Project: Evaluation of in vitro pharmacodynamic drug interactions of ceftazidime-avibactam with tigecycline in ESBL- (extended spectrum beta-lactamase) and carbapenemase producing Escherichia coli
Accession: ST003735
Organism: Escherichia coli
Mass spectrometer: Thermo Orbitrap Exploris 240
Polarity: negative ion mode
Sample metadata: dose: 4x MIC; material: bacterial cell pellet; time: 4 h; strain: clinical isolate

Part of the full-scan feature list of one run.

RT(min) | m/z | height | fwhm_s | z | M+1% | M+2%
9.50 | 83.0251 | 5.4e5 | 4 | - | - | -
9.50 | 141.0407 | 1.4e5 | 9 | - | - | -
9.50 | 169.0556 | 7.9e4 | 9 | - | - | -
9.53 | 127.0014 | 1.7e6 | 16 | - | - | -
9.54 | 129.9760 | 1.6e5 | 16 | - | - | -
9.55 | 142.0204 | 1.4e6 | 2 | 1 | 1 | -
9.55 | 73.0296 | 3.8e5 | 4 | - | - | -
9.55 | 141.0398 | 1.5e5 | 11 | - | - | -
9.55 | 134.0474 | 1.1e5 | 61 | - | - | -
9.57 | 142.0204 | 1.3e6 | 9 | 1 | 1 | -
9.57 | 201.0257 | 9.0e5 | 140 | - | - | -
9.57 | 203.0234 | 1.4e5 | 40 | - | - | -
9.59 | 140.9946 | 1.5e5 | 8 | - | - | -
9.60 | 83.0252 | 5.0e5 | 3 | - | - | -
9.61 | 73.0296 | 3.8e5 | 6 | - | - | -
9.62 | 156.9910 | 8.6e5 | 28 | - | - | -
9.62 | 141.0206 | 2.1e5 | 12 | - | - | -
9.62 | 234.9760 | 7.7e4 | 59 | - | - | -
9.67 | 140.9949 | 1.1e5 | 4 | - | - | -
9.69 | 61.0182 | 1.9e6 | 4 | - | - | -
9.69 | 142.0206 | 1.0e6 | 4 | - | - | -
9.72 | 73.0296 | 3.9e5 | 8 | - | - | -
9.72 | 136.8634 | 7.4e4 | 12 | - | - | -
9.73 | 168.0028 | 8.1e4 | 26 | - | - | -
9.74 | 77.0285 | 8.4e5 | 2 | - | - | -
9.74 | 174.0022 | 8.1e4 | 21 | - | - | -
9.75 | 122.0646 | 3.0e5 | 11 | - | - | -
9.78 | 61.0182 | 2.0e6 | 4 | - | - | -
9.78 | 74.0248 | 6.8e5 | 4 | - | - | -
9.78 | 83.0252 | 5.8e5 | 23 | 1 | 3 | -
9.78 | 148.9704 | 7.6e4 | 32 | - | - | -
9.79 | 162.0063 | 2.7e5 | 6 | - | - | -
9.79 | 172.9581 | 2.6e5 | 78 | - | - | -
9.79 | 388.0745 | 1.1e5 | 16 | - | - | -
9.80 | 89.0245 | 4.2e5 | 12 | - | - | -
9.80 | 159.0318 | 3.7e5 | 4 | - | - | -
9.80 | 156.0280 | 1.4e5 | 8 | - | - | -
9.80 | 159.0025 | 1.1e5 | 6 | - | - | -
9.80 | 244.1668 | 8.2e4 | 7 | - | - | -
9.81 | 61.0182 | 2.1e6 | 4 | - | - | -
9.81 | 77.0286 | 2.0e6 | 8 | - | - | -
9.82 | 73.0296 | 3.7e5 | 3 | - | - | -
9.82 | 293.0288 | 1.1e5 | 22 | - | - | -
9.82 | 180.9238 | 9.2e4 | 64 | - | - | -
9.82 | 60.0180 | 8.8e4 | 3 | - | - | -
9.83 | 119.9471 | 2.3e5 | 34 | - | - | -
9.83 | 320.0478 | 1.6e5 | 16 | - | - | -
9.84 | 230.0396 | 1.2e6 | 3 | - | - | -
9.85 | 61.0182 | 2.1e6 | 6 | - | - | -
9.86 | 179.0563 | 2.6e5 | 12 | - | - | -
9.88 | 227.0652 | 6.0e5 | 8 | 1 | 7 | -
9.88 | 89.0245 | 4.1e5 | 15 | - | - | -
9.88 | 309.0683 | 1.3e5 | 8 | 1 | 14 | -
9.88 | 313.1133 | 9.1e4 | 6 | - | - | -
9.88 | 203.0207 | 8.2e4 | 8 | - | - | -
9.88 | 391.0719 | 7.9e4 | 8 | - | - | -
9.88 | 127.0515 | 7.4e4 | 6 | - | - | -
9.89 | 141.0401 | 8.0e4 | 14 | - | - | -
9.89 | 231.0430 | 7.8e4 | 6 | - | - | -
9.90 | 156.9910 | 7.6e5 | 3 | - | - | -
9.92 | 65.0146 | 1.8e5 | 62 | - | - | -
9.93 | 61.0182 | 1.9e6 | 2 | - | - | -
9.93 | 127.0015 | 8.4e5 | 5 | - | - | -
9.93 | 60.0181 | 8.0e4 | 4 | - | - | -
9.94 | 73.0296 | 3.8e5 | 6 | - | - | -
9.96 | 61.0182 | 2.1e6 | 8 | - | - | -
9.96 | 156.9911 | 7.8e5 | 6 | - | - | -
9.96 | 132.8680 | 2.7e5 | 29 | - | - | -
9.96 | 203.0233 | 1.2e5 | 88 | - | - | -
9.97 | 134.8663 | 8.8e4 | 101 | - | - | -
10.01 | 125.0433 | 3.6e5 | 7 | 1 | 7 | -
10.01 | 134.8650 | 1.7e5 | 98 | - | - | -
10.01 | 123.9022 | 1.5e5 | 78 | - | - | -
10.02 | 127.0014 | 7.7e5 | 6 | - | - | -
10.03 | 73.0296 | 3.7e5 | 5 | - | - | -
10.03 | 130.9924 | 1.2e5 | 7 | - | - | -
10.03 | 284.1366 | 1.0e5 | 7 | 1 | 12 | -
10.03 | 141.0401 | 7.5e4 | 11 | - | - | -
10.07 | 242.0857 | 1.2e5 | 44 | - | - | -
10.09 | 108.0425 | 1.1e6 | 2 | - | - | -
10.10 | 156.9911 | 7.1e5 | 6 | - | - | -
10.11 | 61.0182 | 2.0e6 | 7 | - | - | -
10.12 | 127.0015 | 5.9e5 | 4 | - | - | -
10.14 | 154.0624 | 2.4e5 | 15 | 1 | 11 | -
10.14 | 251.0775 | 1.5e5 | 5 | 1 | 11 | -
10.14 | 278.0007 | 9.4e4 | 51 | - | - | -
10.14 | 104.0355 | 7.8e4 | 8 | - | - | -
10.15 | 239.0743 | 1.0e6 | 6 | - | - | -
10.15 | 190.0457 | 8.6e5 | 9 | - | - | -
10.15 | 77.0286 | 5.8e5 | 3 | - | - | -
10.15 | 235.9739 | 1.3e5 | 119 | 1 | 15 | -
10.15 | 250.9817 | 1.2e5 | 59 | - | - | -
10.16 | 61.0182 | 2.0e6 | 3 | - | - | -
10.16 | 245.0601 | 4.7e5 | 26 | - | - | -
10.16 | 155.0019 | 2.9e5 | 72 | - | - | -
10.16 | 291.1142 | 2.1e5 | 8 | - | - | -
10.16 | 282.0078 | 1.0e5 | 8 | - | - | -
10.17 | 61.0182 | 2.1e6 | 6 | - | - | -
10.17 | 166.0012 | 1.6e5 | 10 | - | - | -
10.17 | 107.0392 | 1.2e5 | 7 | - | - | -
